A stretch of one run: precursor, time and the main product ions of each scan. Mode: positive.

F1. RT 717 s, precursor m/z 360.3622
peak_mz    abundance
151.8212   1
216.9071   1
314.2839   19
342.2431   1
342.2787   19
360.3620   100

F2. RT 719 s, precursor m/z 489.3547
peak_mz    abundance
195.0991   100
214.8179   47
489.3551   67

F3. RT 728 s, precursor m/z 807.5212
peak_mz    abundance
93.0595    4
106.8808   4
109.8712   4
143.9114   4
280.0047   4
301.2206   4
301.7062   10
313.2729   5
333.2039   24
362.1732   4
400.8866   5
421.7744   5
497.3074   25
547.5096   6
551.2814   8
707.1353   5
717.3347   15
807.5226   100

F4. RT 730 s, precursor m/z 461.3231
peak_mz    abundance
81.0704    2
117.9535   2
130.9328   2
205.0834   48
205.1643   2
207.9610   3
220.9455   3
220.9606   13
220.9772   4
220.9879   6
220.9982   6
222.2565   3
313.9479   2
336.2753   2
412.6983   3
420.3152   3
440.8199   2
461.3236   100

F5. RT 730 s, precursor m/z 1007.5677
peak_mz    abundance
84.0084    3
104.9668   3
111.0662   3
215.1089   84
347.0952   4
352.2905   3
405.1358   7
475.0343   3
497.3077   19
659.3603   43
715.3502   6
809.5337   6
845.4838   14
857.4862   15
969.5715   6
971.5891   74
1007.5604  100

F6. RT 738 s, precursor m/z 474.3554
peak_mz    abundance
76.9132    4
179.0312   21
196.0580   100
220.9415   4
220.9559   19
220.9727   6
220.9839   14
220.9943   10
272.0540   4
348.1804   4
359.2232   5
392.9875   4
456.0184   4
474.3528   73

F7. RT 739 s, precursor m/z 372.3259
peak_mz    abundance
207.2541   1
326.1204   1
372.3259   100

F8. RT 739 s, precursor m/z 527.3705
peak_mz    abundance
74.1002    5
89.0602    5
182.1337   5
271.1302   99
294.9776   6
340.2934   14
403.7652   6
522.4711   5
527.3671   100

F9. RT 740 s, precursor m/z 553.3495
peak_mz    abundance
110.1131   6
220.9658   10
220.9811   38
220.9948   11
221.0053   17
221.0149   11
221.0249   7
230.8540   7
252.2193   6
265.8709   7
313.1808   12
493.0031   7
517.3477   12
553.3464   100

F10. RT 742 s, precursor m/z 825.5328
peak_mz    abundance
74.8765    5
85.0288    6
99.0681    5
219.2766   5
232.0028   5
301.7050   11
313.2742   14
351.2144   22
368.2324   6
410.0685   5
425.8633   6
471.8223   5
497.3094   38
547.6400   9
561.0660   6
569.2930   14
717.2240   16
825.5317   100

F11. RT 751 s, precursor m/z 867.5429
peak_mz    abundance
63.0020    6
68.9465    5
98.9628    6
109.1017   6
163.0303   5
301.7073   10
314.2066   6
411.1967   9
472.0318   6
548.4817   6
608.2471   6
611.3009   15
665.4240   43
748.0443   6
809.5339   16
825.1766   6
828.1119   6
867.5427   100

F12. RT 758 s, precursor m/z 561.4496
peak_mz    abundance
73.0155    1
79.0816    1
87.9431    1
104.0279   1
142.8156   1
164.8852   1
305.2082   32
422.6637   1
561.4490   100

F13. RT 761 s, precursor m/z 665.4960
peak_mz    abundance
102.0783   1
145.9377   1
157.1565   1
166.8066   1
179.0129   1
353.2296   15
409.2549   7
560.4416   2
590.7906   2
629.4786   2
665.4967   100

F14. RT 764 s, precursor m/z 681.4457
peak_mz    abundance
65.0076    3
219.9665   3
220.9395   13
220.9589   10
220.9715   15
220.9822   7
335.2183   5
380.7700   3
391.2438   4
505.3476   4
519.3652   11
531.3651   18
627.4590   12
645.4130   6
645.4702   100
681.4426   64

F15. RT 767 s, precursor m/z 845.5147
peak_mz    abundance
62.0754    10
85.0289    13
123.9915   11
165.9309   10
257.9241   9
272.8430   9
321.6835   10
335.2212   14
497.3090   100
541.6448   11
553.2972   19
566.9075   12
667.3881   11
683.4361   19
695.4318   21
758.6783   12
809.5382   86
845.5114   90

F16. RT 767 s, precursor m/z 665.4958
peak_mz    abundance
179.8273   2
209.0576   3
220.9299   7
220.9495   8
220.9554   3
220.9647   10
220.9761   8
353.2303   19
409.2571   9
425.9323   2
480.9710   3
629.4763   5
665.4979   100

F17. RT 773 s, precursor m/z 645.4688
peak_mz    abundance
57.9755    2
95.0862    3
170.0589   2
220.9396   10
220.9592   7
220.9722   12
220.9831   6
268.3203   3
269.1983   3
313.2724   4
333.2039   8
337.7005   3
389.2294   6
645.4705   100

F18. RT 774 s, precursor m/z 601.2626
peak_mz    abundance
74.0488    2
96.0851    1
198.9654   2
270.9857   7
288.9961   4
297.7546   2
308.1955   2
309.2586   1
345.0230   6
601.2625   100

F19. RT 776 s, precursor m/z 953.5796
peak_mz    abundance
116.1172   3
207.7915   2
245.7903   3
301.6798   6
317.2077   4
405.1363   4
441.2726   3
442.4764   3
497.3098   12
525.0269   3
535.2880   6
548.2009   5
659.3592   21
697.3398   7
716.9526   7
717.0289   5
791.5287   7
953.5783   100

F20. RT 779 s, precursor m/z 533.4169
peak_mz    abundance
220.9590   11
220.9756   5
220.9869   6
220.9970   5
249.1460   83
533.4189   100

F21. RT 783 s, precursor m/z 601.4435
peak_mz    abundance
57.9580    2
100.1125   2
119.8651   2
157.2051   1
203.1842   2
270.9860   2
291.1935   5
301.6795   2
317.1714   2
338.3583   1
345.0222   2
347.2192   4
409.1367   1
548.3002   2
548.3568   2
579.4358   2
601.4449   100

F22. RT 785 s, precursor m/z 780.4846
peak_mz    abundance
220.9352   10
220.9516   5
220.9606   4
220.9694   18
220.9808   10
371.4190   4
700.9220   4
712.4968   100

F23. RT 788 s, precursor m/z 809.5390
peak_mz    abundance
65.9413    8
70.1031    8
76.9437    8
199.2075   8
283.1647   9
335.2192   29
407.0837   10
454.5225   10
497.3091   31
502.2662   10
553.2965   14
573.4674   10
576.4819   12
809.5382   100

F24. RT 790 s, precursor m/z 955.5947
peak_mz    abundance
137.0306   3
220.9605   9
220.9808   11
220.9930   12
221.0031   3
363.0541   3
394.4128   3
405.1362   6
497.3109   5
504.6820   3
537.3029   4
629.2191   3
631.1764   3
632.9731   3
659.3608   14
699.3549   7
793.5429   4
955.5941   100

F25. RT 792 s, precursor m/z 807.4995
peak_mz    abundance
56.9173    3
84.0006    4
115.9362   4
295.2306   4
333.2036   9
397.2047   4
449.1238   4
497.3092   10
514.9818   4
515.3771   4
547.9590   4
548.0035   9
559.6606   4
617.6993   5
647.9800   4
666.7466   5
716.9990   16
807.5029   100

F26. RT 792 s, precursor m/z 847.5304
peak_mz    abundance
113.0606   6
157.1320   6
173.8458   6
209.8963   6
215.0747   100
215.0880   55
286.9908   6
374.9291   7
462.8117   6
474.8322   7
497.3080   54
511.6968   7
555.3138   18
673.7087   6
683.4333   22
811.5541   78
827.0625   6
847.5301   58

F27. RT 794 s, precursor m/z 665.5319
peak_mz    abundance
55.0247    2
74.0975    3
220.9569   9
220.9747   8
220.9872   11
220.9975   5
313.2740   3
342.2451   2
353.1926   4
353.2671   4
665.5349   100

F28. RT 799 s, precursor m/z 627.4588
peak_mz    abundance
122.8627   2
132.9152   2
135.0536   2
203.2136   2
238.7645   2
273.0293   4
283.7466   2
301.7074   4
313.2751   2
315.3102   2
339.2783   2
347.2175   2
380.0810   2
443.2615   2
480.8151   2
538.0333   2
546.2875   3
627.4592   100

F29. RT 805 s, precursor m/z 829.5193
peak_mz    abundance
67.0551    5
85.0291    8
154.0059   5
214.8253   54
214.8384   89
233.8100   5
301.7033   12
313.2733   11
319.2240   10
497.3081   67
537.3031   28
603.4587   14
614.5604   5
704.5911   5
793.5433   100
829.5202   48

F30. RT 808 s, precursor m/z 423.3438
peak_mz    abundance
65.9202    1
70.0631    1
366.0638   1
388.2817   1
423.3439   100

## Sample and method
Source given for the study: environmental samples
Preparation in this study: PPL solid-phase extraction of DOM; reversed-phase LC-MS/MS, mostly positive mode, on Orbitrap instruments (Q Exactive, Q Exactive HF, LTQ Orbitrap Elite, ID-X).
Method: laboratory 8
Material: algae extract
Extract: PPL solid-phase extraction
Title: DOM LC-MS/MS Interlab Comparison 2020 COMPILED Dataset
